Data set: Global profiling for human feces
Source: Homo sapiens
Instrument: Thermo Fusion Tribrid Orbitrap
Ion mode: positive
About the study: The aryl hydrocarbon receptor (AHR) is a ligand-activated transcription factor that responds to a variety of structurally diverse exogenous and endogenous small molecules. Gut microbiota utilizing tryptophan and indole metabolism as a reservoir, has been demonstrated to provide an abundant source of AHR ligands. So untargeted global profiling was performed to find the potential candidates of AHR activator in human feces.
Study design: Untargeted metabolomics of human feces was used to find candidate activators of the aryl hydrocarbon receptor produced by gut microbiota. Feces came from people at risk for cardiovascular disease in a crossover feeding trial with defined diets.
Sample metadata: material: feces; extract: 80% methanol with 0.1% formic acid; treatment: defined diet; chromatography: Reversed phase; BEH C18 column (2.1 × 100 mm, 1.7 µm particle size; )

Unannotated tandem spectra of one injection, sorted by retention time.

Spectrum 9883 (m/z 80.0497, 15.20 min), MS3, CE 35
     Ion m/z       I(rel)
     53.0390         0.18
     53.3329         0.04
     80.0497         1.00

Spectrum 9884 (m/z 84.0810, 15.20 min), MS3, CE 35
     Ion m/z       I(rel)
     55.0545         0.09
     56.0497         0.51
     84.0810         1.00

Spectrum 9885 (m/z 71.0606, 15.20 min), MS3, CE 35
     Ion m/z       I(rel)
     56.0371         0.47
     71.0606         1.00

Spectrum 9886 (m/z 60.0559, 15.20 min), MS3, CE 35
     Ion m/z       I(rel)
     51.0020         0.91
     54.0899         0.91
     56.2613         1.00

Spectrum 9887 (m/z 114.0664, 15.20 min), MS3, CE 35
     Ion m/z       I(rel)
     54.1781         1.00
     59.3460         0.82

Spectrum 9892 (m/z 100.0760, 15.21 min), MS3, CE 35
     Ion m/z       I(rel)
     56.0496         0.34
     93.0782         0.28
    100.0764         1.00

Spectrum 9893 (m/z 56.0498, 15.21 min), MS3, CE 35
     Ion m/z       I(rel)
     50.2396         0.92
     50.5545         0.97
     51.3058         0.89
     52.5518         1.00
     54.1088         0.91

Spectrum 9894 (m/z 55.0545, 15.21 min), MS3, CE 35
     Ion m/z       I(rel)
     52.4958         1.00
     52.6012         0.97
     53.0444         0.89

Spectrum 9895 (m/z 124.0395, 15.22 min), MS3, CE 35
     Ion m/z       I(rel)
     53.8188         0.10
     55.8372         0.07
     77.6870         0.08
     78.0344         0.23
     80.0499         0.35
     83.0609         0.13
    103.0417         0.09
    124.0394         1.00

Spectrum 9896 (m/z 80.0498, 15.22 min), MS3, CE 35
     Ion m/z       I(rel)
     53.0390         0.20
     54.7993         0.04
     80.0497         1.00

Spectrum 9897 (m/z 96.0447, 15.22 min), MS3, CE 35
     Ion m/z       I(rel)
     68.0497         0.11
     78.0340         0.16
     96.0444         1.00

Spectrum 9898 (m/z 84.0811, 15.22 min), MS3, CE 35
     Ion m/z       I(rel)
     50.1429         0.87
     52.4105         0.88
     53.7164         0.79
     57.9845         0.84
     58.4104         0.91
     70.5721         0.84
     72.2817         0.80
     73.0942         1.00
     74.2119         0.86
     75.0262         0.94

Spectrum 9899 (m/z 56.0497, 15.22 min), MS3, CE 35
     Ion m/z       I(rel)
     51.9396         0.94
     52.9604         1.00

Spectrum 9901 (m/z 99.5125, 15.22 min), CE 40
     Ion m/z       I(rel)
     67.5417         0.93
     80.5713         0.98
     94.2494         1.00

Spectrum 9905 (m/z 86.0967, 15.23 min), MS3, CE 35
     Ion m/z       I(rel)
     54.3465         0.22
     61.5215         0.25
     61.7693         0.24
     66.0369         0.26
     68.2547         0.30
     69.8652         0.28
     70.1351         0.24
     80.3156         0.23
     82.5381         0.24
     86.0967         1.00

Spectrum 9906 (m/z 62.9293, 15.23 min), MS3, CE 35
     Ion m/z       I(rel)
     54.8005         0.40
     58.0301         0.31
     62.9295         1.00

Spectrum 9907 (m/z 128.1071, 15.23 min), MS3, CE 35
     Ion m/z       I(rel)
    123.3519         1.00

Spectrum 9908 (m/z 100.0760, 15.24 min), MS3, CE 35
     Ion m/z       I(rel)
     56.0499         0.47
     60.8647         0.23
     60.9824         0.23
    100.0760         1.00

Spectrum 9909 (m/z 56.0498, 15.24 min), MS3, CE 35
     Ion m/z       I(rel)
     56.0498         1.00

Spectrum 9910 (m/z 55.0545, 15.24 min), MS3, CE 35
     Ion m/z       I(rel)
     50.0979         1.00
     53.0483         0.88
     53.1438         0.92

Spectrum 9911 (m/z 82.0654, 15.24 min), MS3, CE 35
     Ion m/z       I(rel)
     55.6701         0.92
     64.4884         1.00
     65.3022         0.88

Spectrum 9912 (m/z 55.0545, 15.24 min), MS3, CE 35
     Ion m/z       I(rel)
     50.2135         0.78
     50.6593         0.96
     50.7046         0.87
     52.8624         0.92
     53.1536         0.99
     53.1704         1.00

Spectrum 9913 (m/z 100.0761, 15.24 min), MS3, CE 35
     Ion m/z       I(rel)
     54.4355         0.77
     58.4802         0.83
     61.1830         0.79
     65.6192         0.77
     67.0989         0.78
     85.0859         0.79
     85.9336         0.78
     88.6031         1.00
     92.6337         0.81
     98.3252         0.91

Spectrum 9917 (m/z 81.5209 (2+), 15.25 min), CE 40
     Ion m/z       I(rel)
     53.0389         0.26
     54.0340         0.14
     56.9651         1.00
     58.5050         0.38
     65.4076         0.14
     67.5100         0.16
     79.0545         0.22
     79.9041         0.15
     95.8801         0.15
    145.6715         0.15

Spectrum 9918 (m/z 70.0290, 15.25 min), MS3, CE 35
     Ion m/z       I(rel)
     51.7495         0.80
     56.3233         0.79
     56.4157         0.82
     56.6451         0.77
     61.1909         0.77
     62.0054         0.91
     65.2651         0.79
     65.4813         0.85
     66.3661         1.00
     67.1119         0.96

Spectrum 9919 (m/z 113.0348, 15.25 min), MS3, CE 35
     Ion m/z       I(rel)
     52.4266         0.89
     62.8452         0.96
     63.5395         0.90
     65.4988         0.91
     69.0954         0.98
     82.0549         0.95
     93.9475         0.91
     99.3076         1.00
    101.5939         0.98
    110.0020         0.88

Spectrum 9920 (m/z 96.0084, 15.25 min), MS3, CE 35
     Ion m/z       I(rel)
     55.6518         1.00
     59.0807         0.81
     64.3845         0.87
     69.1167         0.96
     77.4431         0.83
     77.8441         0.82
     79.7735         0.92
     84.6108         0.87
     91.2203         0.82
     91.4964         0.86

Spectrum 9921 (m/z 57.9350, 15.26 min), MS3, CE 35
     Ion m/z       I(rel)
     53.0232         0.38
     57.9352         1.00

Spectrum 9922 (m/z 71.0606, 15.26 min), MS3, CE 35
     Ion m/z       I(rel)
     56.0370         0.40
     63.3742         0.32
     71.0605         1.00

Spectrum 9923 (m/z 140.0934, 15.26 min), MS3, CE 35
     Ion m/z       I(rel)
     79.7958         1.00

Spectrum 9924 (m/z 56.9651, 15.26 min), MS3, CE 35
     Ion m/z       I(rel)
     50.7609         0.88
     52.8746         1.00
     53.0811         0.85
     53.1743         0.86
     53.2119         0.92
     55.3752         0.91
     56.9647         0.88

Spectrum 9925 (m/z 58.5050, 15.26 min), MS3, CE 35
     Ion m/z       I(rel)
     51.5705         0.91
     52.2444         0.90
     54.6091         1.00

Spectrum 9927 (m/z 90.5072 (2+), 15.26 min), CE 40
     Ion m/z       I(rel)
     57.9350         1.00
     72.0812         0.65
     97.0100         0.27
    108.5177         0.19
    115.9643         0.63
    116.9725         0.42
    133.9752         0.25
    139.9879         0.17
    156.9907         0.11
    178.2766         0.21

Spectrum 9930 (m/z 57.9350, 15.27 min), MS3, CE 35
     Ion m/z       I(rel)
     51.5157         0.89
     51.8562         0.80
     52.0894         0.88
     53.3491         1.00
     53.7324         0.82
     53.8034         0.77
     54.4648         0.92
     54.5671         0.88
     55.7371         0.92

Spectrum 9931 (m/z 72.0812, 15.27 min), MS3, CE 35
     Ion m/z       I(rel)
     65.2807         1.00

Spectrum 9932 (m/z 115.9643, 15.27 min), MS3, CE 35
     Ion m/z       I(rel)
     74.9385         1.00

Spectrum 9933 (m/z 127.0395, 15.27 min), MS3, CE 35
     Ion m/z       I(rel)
     55.5506         0.33
     64.8348         0.38
    127.0393         1.00

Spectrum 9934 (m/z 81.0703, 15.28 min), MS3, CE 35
     Ion m/z       I(rel)
     50.1697         0.98
     53.8697         0.90
     57.8165         0.94
     62.9807         0.85
     63.5644         0.83
     63.7212         1.00
     69.8127         0.90
     70.7773         0.96
     74.7871         0.92
     75.4952         0.83

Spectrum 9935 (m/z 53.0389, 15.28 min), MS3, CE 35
     Ion m/z       I(rel)
     51.7181         1.00
     53.2110         1.00

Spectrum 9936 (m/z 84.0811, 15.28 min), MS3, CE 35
     Ion m/z       I(rel)
     55.0545         0.08
     56.0497         0.57
     65.8886         0.04
     82.0653         0.05
     84.0809         1.00

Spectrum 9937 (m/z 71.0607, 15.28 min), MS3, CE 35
     Ion m/z       I(rel)
     56.0373         0.65
     71.0607         1.00

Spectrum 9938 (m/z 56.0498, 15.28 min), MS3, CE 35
     Ion m/z       I(rel)
     50.6876         1.00
     51.1910         0.87
     51.6023         0.88

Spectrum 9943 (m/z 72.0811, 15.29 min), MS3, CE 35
     Ion m/z       I(rel)
     55.0546         0.34
     57.0578         0.54
     61.4882         0.22
     70.0662         0.29
     72.0812         1.00

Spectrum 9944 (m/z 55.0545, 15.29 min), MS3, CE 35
     Ion m/z       I(rel)
     55.0553         1.00

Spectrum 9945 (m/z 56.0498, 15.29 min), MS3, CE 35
     Ion m/z       I(rel)
     52.7389         0.97
     53.9633         1.00

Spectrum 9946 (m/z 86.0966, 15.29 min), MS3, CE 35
     Ion m/z       I(rel)
     81.2172         0.91
     86.0974         1.00

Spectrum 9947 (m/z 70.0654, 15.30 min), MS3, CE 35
     Ion m/z       I(rel)
     54.5699         0.08
     66.5947         0.07
     70.0655         1.00

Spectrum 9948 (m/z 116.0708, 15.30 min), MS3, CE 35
     Ion m/z       I(rel)
     51.4319         0.70
     69.5671         1.00
     70.5168         0.76
     73.1951         0.77
     82.2587         0.73
     88.8164         0.75
     90.7394         0.79
     96.0521         0.72
    106.5058         0.72
    106.9776         0.69

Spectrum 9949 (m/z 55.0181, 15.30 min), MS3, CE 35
     Ion m/z       I(rel)
     52.5752         1.00

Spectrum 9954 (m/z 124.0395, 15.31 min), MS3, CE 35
     Ion m/z       I(rel)
     60.0399         0.10
     78.0342         0.26
     80.0497         0.50
    124.0389         1.00

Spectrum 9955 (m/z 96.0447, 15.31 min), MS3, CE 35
     Ion m/z       I(rel)
     78.0343         0.19
     96.0445         1.00

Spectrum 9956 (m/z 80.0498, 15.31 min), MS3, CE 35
     Ion m/z       I(rel)
     53.0390         0.15
     80.0497         1.00

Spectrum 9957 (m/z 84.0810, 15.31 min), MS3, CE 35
     Ion m/z       I(rel)
     55.0547         0.08
     56.0498         0.50
     59.2957         0.03
     84.0810         1.00

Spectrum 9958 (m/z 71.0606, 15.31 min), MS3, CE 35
     Ion m/z       I(rel)
     55.0294         0.42
     56.0376         0.61
     59.1570         0.23
     66.4840         0.24
     71.0607         1.00

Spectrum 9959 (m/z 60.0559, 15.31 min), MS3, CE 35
     Ion m/z       I(rel)
     51.2681         0.74
     53.1562         0.95
     53.5676         0.71
     53.9553         0.74
     55.2505         0.84
     56.0116         0.73
     57.3166         0.73
     57.6637         0.74
     58.1017         1.00

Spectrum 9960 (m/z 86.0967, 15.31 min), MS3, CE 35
     Ion m/z       I(rel)
     53.8924         0.90
     54.6591         0.91
     61.6728         0.97
     70.2754         0.91
     75.9717         0.91
     76.6254         1.00
     77.9892         0.93
     79.8829         0.98
     80.7200         0.98
     83.8110         0.91

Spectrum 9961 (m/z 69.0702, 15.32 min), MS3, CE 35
     Ion m/z       I(rel)
     57.1330         1.00
     67.2555         0.96

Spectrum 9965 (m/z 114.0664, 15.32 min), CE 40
     Ion m/z       I(rel)
     58.0290         0.16
     63.9275         0.13
     68.0498         0.31
     70.0655         0.14
     71.0322         0.13
     72.0446         0.16
     86.0604         0.20
     91.0008         0.14
    114.0665         1.00

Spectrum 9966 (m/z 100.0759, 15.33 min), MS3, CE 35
     Ion m/z       I(rel)
     56.0496         0.51
     58.3886         0.32
    100.0762         1.00

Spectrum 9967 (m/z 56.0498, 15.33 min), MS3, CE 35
     Ion m/z       I(rel)
     50.4888         0.62
     50.8021         0.66
     51.3795         1.00
     51.5965         0.68
     51.8014         0.72
     52.1775         0.73
     52.7316         0.67
     53.1587         0.80
     53.4022         0.66

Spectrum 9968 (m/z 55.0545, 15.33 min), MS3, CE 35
     Ion m/z       I(rel)
     50.3076         0.79
     52.0959         1.00
     53.2114         0.99

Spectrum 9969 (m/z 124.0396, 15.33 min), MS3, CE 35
     Ion m/z       I(rel)
     68.7516         0.09
     78.0343         0.27
     80.0493         0.48
     96.0442         0.14
    124.0398         1.00

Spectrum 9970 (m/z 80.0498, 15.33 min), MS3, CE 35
     Ion m/z       I(rel)
     53.0389         0.15
     67.9514         0.05
     69.2639         0.05
     80.0497         1.00

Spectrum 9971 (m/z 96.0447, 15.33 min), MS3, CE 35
     Ion m/z       I(rel)
     55.2689         0.09
     62.3028         0.08
     62.9372         0.10
     78.0341         0.15
     82.5648         0.09
     96.0447         1.00

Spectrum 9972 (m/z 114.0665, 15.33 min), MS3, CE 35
     Ion m/z       I(rel)
     68.0703         0.83
     74.5430         1.00
     78.5974         0.88

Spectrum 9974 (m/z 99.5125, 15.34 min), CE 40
     Ion m/z       I(rel)
     56.0240         0.95
     67.0686         1.00

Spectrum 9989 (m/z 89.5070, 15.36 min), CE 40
     Ion m/z       I(rel)
     56.9603         0.32
     72.0811         1.00
     72.9375         0.73
     86.9986         0.31

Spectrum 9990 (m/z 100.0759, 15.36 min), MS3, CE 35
     Ion m/z       I(rel)
     56.0498         0.36
    100.0758         1.00

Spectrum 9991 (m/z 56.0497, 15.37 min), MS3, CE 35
     Ion m/z       I(rel)
     50.6622         1.00
     51.2202         0.75
     51.9912         0.77

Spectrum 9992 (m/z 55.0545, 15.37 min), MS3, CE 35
     Ion m/z       I(rel)
     51.6589         0.92
     52.2831         0.77
     52.7428         1.00
     53.3856         0.95

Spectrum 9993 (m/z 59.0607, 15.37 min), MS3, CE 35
     Ion m/z       I(rel)
     50.3546         0.87
     51.1963         0.86
     54.5143         0.98
     55.9947         1.00
     56.2253         0.81
     57.2011         0.75

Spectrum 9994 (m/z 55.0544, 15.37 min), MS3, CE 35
     Ion m/z       I(rel)
     50.6292         0.88
     50.7952         1.00
     52.3171         0.83

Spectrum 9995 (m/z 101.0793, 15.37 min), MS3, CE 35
     Ion m/z       I(rel)
     50.4402         0.81
     53.2816         0.87
     56.1408         0.84
     61.3147         0.78
     69.2762         0.79
     81.9912         0.78
     85.3190         0.86
     94.3487         1.00
     97.6047         0.85
    101.0776         0.84

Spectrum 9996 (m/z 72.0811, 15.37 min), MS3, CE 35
     Ion m/z       I(rel)
     55.1807         1.00
     58.5008         0.92

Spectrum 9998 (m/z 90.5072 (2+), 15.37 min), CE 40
     Ion m/z       I(rel)
     57.9351         1.00
     72.0811         0.51
     85.2600         0.10
     97.0097         0.26
    105.2222         0.11
    106.0151         0.14
    115.9647         0.65
    116.9718         0.52
    133.9752         0.26
    156.9906         0.17

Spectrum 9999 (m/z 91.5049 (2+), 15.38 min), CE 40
     Ion m/z       I(rel)
     59.3669         0.34
     59.9306         1.00
     73.8017         0.32
     77.1988         0.29
     84.0450         0.29
     89.0027         0.61
    117.9600         0.89
    129.4394         0.37
    178.2775         0.65

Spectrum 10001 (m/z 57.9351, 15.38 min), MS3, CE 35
     Ion m/z       I(rel)
     52.7286         0.97
     54.0423         1.00
     57.9353         0.98

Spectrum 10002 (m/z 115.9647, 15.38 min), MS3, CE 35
     Ion m/z       I(rel)
     57.9354         0.92
     73.7283         0.90
     74.9380         1.00

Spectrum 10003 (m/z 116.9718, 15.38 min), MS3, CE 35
     Ion m/z       I(rel)
     50.5909         0.60
     57.9352         1.00
     75.6714         0.50

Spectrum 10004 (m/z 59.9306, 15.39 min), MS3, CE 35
     Ion m/z       I(rel)
     50.1842         1.00
     57.5490         0.91

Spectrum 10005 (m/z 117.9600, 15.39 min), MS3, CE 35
     Ion m/z       I(rel)
     56.9947         0.85
     60.1961         0.87
     70.0404         0.85
     70.3183         0.84
     74.3832         0.82
     95.0414         0.82
     97.7290         0.97
     98.3598         0.88
    107.2897         0.88
    115.6325         1.00

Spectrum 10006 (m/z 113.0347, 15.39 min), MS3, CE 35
     Ion m/z       I(rel)
     50.2585         0.87
     51.4332         1.00
     57.5905         0.86
     58.1313         0.89
     65.1205         0.86
     74.2787         0.94
     82.7384         0.82
     83.5481         0.84
     93.4280         0.91
    103.9005         0.94

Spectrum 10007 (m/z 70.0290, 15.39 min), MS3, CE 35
     Ion m/z       I(rel)
     50.3302         0.84
     51.9260         0.86
     52.6390         0.73
     53.2689         0.86
     55.7756         0.82
     55.8274         0.76
     56.2381         0.77
     58.7709         1.00
     65.6958         0.79
     70.0285         0.90

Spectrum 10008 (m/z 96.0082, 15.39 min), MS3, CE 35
     Ion m/z       I(rel)
     56.1881         0.73
     60.4665         0.81
     63.4437         0.86
     68.9095         0.76
     79.0914         0.80
     81.1572         0.75
     85.1255         0.86
     86.6435         0.74
     88.2218         0.86
     96.0080         1.00

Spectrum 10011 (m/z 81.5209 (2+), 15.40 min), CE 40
     Ion m/z       I(rel)
     53.0388         0.25
     54.0340         0.24
     56.9651         1.00
     58.5049         0.62
     67.5103         0.40
    102.8956         0.19
    143.6204         0.20

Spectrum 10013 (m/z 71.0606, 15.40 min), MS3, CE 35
     Ion m/z       I(rel)
     55.8785         0.44
     56.0372         0.42
     71.0607         1.00

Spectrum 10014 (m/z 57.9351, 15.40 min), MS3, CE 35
     Ion m/z       I(rel)
     50.0870         0.29
     50.9490         0.34
     53.7610         0.32
     55.6103         0.29
     55.9614         0.32
     56.3922         0.34
     57.9352         1.00

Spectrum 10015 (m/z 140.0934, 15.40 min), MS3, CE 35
     Ion m/z       I(rel)
     82.2626         1.00

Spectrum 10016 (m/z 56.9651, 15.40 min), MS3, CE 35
     Ion m/z       I(rel)
     50.7480         0.67
     51.4932         0.70
     51.6702         0.67
     53.2562         0.62
     53.9573         0.64
     55.4380         0.74
     56.9651         1.00

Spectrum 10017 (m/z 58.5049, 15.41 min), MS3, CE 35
     Ion m/z       I(rel)
     50.0020         0.99
     56.9704         1.00

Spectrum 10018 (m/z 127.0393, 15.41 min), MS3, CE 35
     Ion m/z       I(rel)
     53.7545         0.27
     56.0667         0.25
     57.5874         0.26
     58.1811         0.24
     73.3720         0.25
     87.3570         0.27
     90.6923         0.25
    107.4455         0.24
    121.6799         0.24
    127.0396         1.00

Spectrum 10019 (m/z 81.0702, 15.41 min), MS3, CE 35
     Ion m/z       I(rel)
     55.4824         0.93
     71.2556         0.89
     79.1268         1.00

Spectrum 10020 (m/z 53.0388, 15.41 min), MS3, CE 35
     Ion m/z       I(rel)
     50.4094         1.00

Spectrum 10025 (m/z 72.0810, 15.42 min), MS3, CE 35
     Ion m/z       I(rel)
     55.0547         0.54
     57.0578         0.69
     72.0812         1.00

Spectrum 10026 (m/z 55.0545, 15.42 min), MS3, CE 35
     Ion m/z       I(rel)
     50.9690         0.89
     52.6140         1.00

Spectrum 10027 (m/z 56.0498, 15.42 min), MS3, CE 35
     Ion m/z       I(rel)
     50.5752         0.99
     52.9526         1.00

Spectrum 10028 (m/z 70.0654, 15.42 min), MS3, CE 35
     Ion m/z       I(rel)
     58.1682         0.09
     70.0653         1.00

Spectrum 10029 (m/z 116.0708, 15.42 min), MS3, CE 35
     Ion m/z       I(rel)
     52.0869         0.72
     63.6245         0.77
     79.1679         0.82
     79.7963         0.82
     82.0033         0.77
     89.4342         0.72
     89.8967         0.84
    100.7436         0.78
    104.9548         1.00
    114.0667         0.71

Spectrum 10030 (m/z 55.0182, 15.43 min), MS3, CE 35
     Ion m/z       I(rel)
     53.1543         1.00

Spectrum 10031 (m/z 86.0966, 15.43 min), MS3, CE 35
     Ion m/z       I(rel)
     54.8457         0.92
     59.7130         0.85
     61.2500         0.90
     62.4561         0.95
     62.9260         0.88
     63.4655         0.84
     64.3171         0.90
     67.8560         1.00
     68.0266         0.91
     81.7701         0.97
